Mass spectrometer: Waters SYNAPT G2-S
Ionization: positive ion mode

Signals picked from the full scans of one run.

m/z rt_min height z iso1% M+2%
210.929 4.41 2.7e2 - - -
257.137 4.49 1.6e3 - - -
165.049 4.49 1.6e3 - - -
237.936 4.49 6.8e2 - - -
262.858 4.49 6.7e2 - - -
103.956 4.49 6.5e2 - - -
137.965 4.49 6.3e2 - - -
197.909 4.49 4.7e2 - - -
144.983 4.49 3.5e2 - - -
280.098 4.49 2.9e2 - - -
303.881 4.49 2.4e2 - - -
154.991 4.49 1.7e2 - - -
188.938 4.55 7.8e2 - - -
755.624 4.55 5.3e2 - - -
166.959 4.55 5.1e2 - - -
219.931 4.55 4.5e2 - - -
121.958 4.55 2.6e2 - - -
221.115 4.55 2.2e2 - - -
191.934 4.63 1.7e3 - - -
655.349 4.63 1.5e3 - - -
179.918 4.63 1.1e3 - - -
246.895 4.63 6.4e2 - - -
237.939 4.63 5.7e2 - - -
192.932 4.63 4.7e2 - - -
255.121 4.63 3.6e2 - - -
381.078 4.63 3.0e2 - - -
273.891 4.63 2.8e2 - - -
178.910 4.63 2.1e2 - - -
151.949 4.63 2.0e2 - - -
282.220 4.63 2.0e2 - - -
111.969 4.69 8.2e2 - - -
183.932 4.69 4.1e2 - - -
217.886 4.69 3.7e2 - - -
308.866 4.69 3.2e2 - - -
225.912 4.69 3.0e2 - - -
251.125 4.69 2.3e2 - - -
105.955 4.69 2.1e2 - - -
132.956 4.69 1.7e2 - - -
525.286 4.77 1.8e3 - - -
114.971 4.77 1.7e3 - - -
194.118 4.77 1.5e3 - - -
269.911 4.77 1.4e3 - - -
254.143 4.77 1.3e3 - - -
481.256 4.77 1.0e3 - - -
261.132 4.77 4.3e2 - - -
210.940 4.77 3.5e2 - - -
402.808 4.77 3.4e2 - - -
317.853 4.77 3.4e2 - - -
385.841 4.77 3.4e2 - - -
361.681 4.77 3.0e2 - - -
145.930 4.77 2.9e2 - - -
240.888 4.77 2.7e2 - - -
156.890 4.82 1.2e3 - - -
279.865 4.82 6.8e2 - - -
348.888 4.82 2.8e2 - - -
231.960 4.82 2.3e2 - - -
168.927 4.82 2.2e2 - - -
112.977 4.82 2.0e2 - - -
307.082 4.88 3.3e2 - - -
310.935 4.88 3.2e2 - - -
269.920 4.88 3.1e2 - - -
260.888 4.88 3.0e2 - - -
362.187 4.88 2.9e2 - - -
193.949 4.88 2.8e2 - - -
105.963 4.88 2.7e2 - - -
116.951 4.88 2.6e2 - - -
133.076 4.88 1.9e2 - - -
154.966 4.88 1.8e2 - - -
177.127 4.96 1.1e3 - - -
480.253 4.96 5.9e2 - - -
288.920 4.96 4.7e2 - - -
169.933 4.96 4.5e2 - - -
287.921 4.96 4.2e2 - - -
385.837 4.96 3.5e2 - - -
698.345 4.96 3.3e2 - - -
201.865 4.96 3.1e2 - - -
308.871 4.96 2.8e2 - - -
145.955 4.96 2.8e2 - - -
104.955 4.96 2.5e2 - - -
104.009 4.96 2.4e2 - - -
214.895 4.96 2.3e2 - - -
282.223 4.96 2.0e2 - - -
227.884 5.02 1.1e3 - - -
102.013 5.02 1.0e3 - - -
247.893 5.02 6.6e2 - - -
220.930 5.02 5.6e2 - - -
243.884 5.02 4.3e2 - - -
367.828 5.02 4.1e2 - - -
235.168 5.02 3.3e2 - - -
165.923 5.02 3.1e2 - - -
230.095 5.02 2.3e2 - - -
198.902 5.02 1.8e2 - - -
182.058 5.02 1.6e2 - - -
290.858 5.10 2.0e3 - - -
140.991 5.10 4.9e2 - - -
250.954 5.10 4.8e2 - - -
296.906 5.10 4.7e2 - - -
218.867 5.10 3.6e2 - - -
119.089 5.10 2.9e2 - - -
193.942 5.10 2.8e2 - - -
139.964 5.10 2.7e2 - - -
142.984 5.10 2.4e2 - - -
209.942 5.15 8.4e2 - - -
301.075 5.15 6.2e2 - - -
263.905 5.15 4.0e2 - - -
110.009 5.15 3.1e2 - - -
125.973 5.15 2.9e2 - - -
699.374 5.23 1.3e3 1 50 -
133.065 5.23 1.2e3 - - -
108.962 5.23 5.1e2 - - -
133.912 5.23 4.6e2 - - -
138.965 5.23 4.6e2 - - -
192.938 5.23 4.4e2 - - -
282.219 5.23 3.3e2 - - -
166.934 5.23 3.1e2 - - -
221.165 5.23 2.8e2 - - -
216.935 5.23 2.6e2 - - -
313.882 5.23 2.3e2 - - -
613.338 5.29 2.1e3 - - -
184.886 5.29 1.4e3 - - -
525.288 5.29 7.9e2 - - -
247.895 5.29 4.5e2 - - -
138.961 5.29 4.2e2 - - -
213.109 5.29 4.1e2 - - -
219.898 5.29 3.8e2 - - -
288.863 5.29 3.6e2 - - -
228.885 5.29 2.4e2 - - -
251.126 5.29 1.8e2 - - -
181.933 5.35 1.9e3 - - -
701.389 5.35 1.8e3 - - -
210.116 5.35 1.6e3 - - -
142.967 5.35 1.5e3 - - -
501.211 5.35 1.1e3 - - -
144.078 5.35 6.9e2 - - -
124.059 5.35 4.3e2 - - -
251.907 5.35 3.6e2 - - -
270.907 5.43 9.0e2 - - -
196.886 5.43 7.0e2 - - -
251.899 5.43 5.1e2 - - -
287.917 5.43 4.6e2 - - -
177.902 5.43 4.4e2 - - -
234.863 5.43 3.9e2 - - -
255.879 5.43 3.6e2 - - -
230.890 5.43 3.2e2 - - -
110.961 5.43 2.9e2 - - -
131.972 5.43 2.6e2 - - -
239.958 5.43 2.3e2 - - -
141.959 5.49 1.8e3 - - -
219.929 5.49 6.0e2 - - -
292.857 5.49 3.8e2 - - -
402.810 5.49 3.7e2 - - -
270.916 5.49 2.8e2 - - -
119.958 5.49 2.7e2 - - -
375.850 5.49 2.2e2 - - -
361.183 5.57 1.8e3 - - -
755.113 5.57 1.5e3 - - -
196.913 5.57 1.1e3 - - -
150.915 5.57 8.3e2 - - -
116.976 5.57 4.9e2 - - -
285.882 5.57 3.8e2 - - -
152.923 5.57 3.6e2 - - -
199.943 5.57 2.5e2 - - -
435.220 5.62 1.7e3 - - -
227.886 5.62 5.7e2 - - -
331.885 5.62 5.1e2 - - -
149.927 5.62 3.7e2 - - -
178.124 5.62 3.7e2 - - -
172.862 5.62 2.7e2 - - -
252.898 5.62 2.6e2 - - -
303.882 5.62 2.4e2 - - -
357.842 5.70 6.4e2 - - -
647.832 5.70 5.0e2 - - -
217.860 5.70 4.9e2 - - -
613.318 5.76 1.5e3 - - -
241.885 5.76 6.0e2 - - -
242.889 5.76 5.7e2 - - -
192.929 5.76 4.8e2 - - -
331.209 5.82 1.7e3 - - -
768.546 5.82 1.1e3 - - -
744.404 5.82 9.1e2 - - -
197.917 5.82 7.5e2 - - -
777.003 5.82 5.6e2 - - -
258.886 5.82 4.5e2 - - -
261.130 5.82 4.2e2 - - -
136.932 5.82 4.0e2 - - -
131.951 5.90 8.2e2 - - -
102.955 5.90 5.9e2 - - -
787.427 6.04 2.0e3 - - -
273.167 6.04 1.6e3 - - -
569.312 6.10 1.9e3 - - -
188.103 6.10 1.8e3 - - -
833.465 6.18 1.7e3 - - -
810.580 6.24 1.5e3 - - -
813.004 6.38 1.7e3 - - -
703.573 6.38 1.6e3 - - -
185.115 6.44 1.2e3 - - -
762.505 6.52 2.0e3 - - -
788.517 6.52 1.8e3 - - -
778.535 6.52 1.7e3 - - -
575.502 6.52 1.6e3 - - -
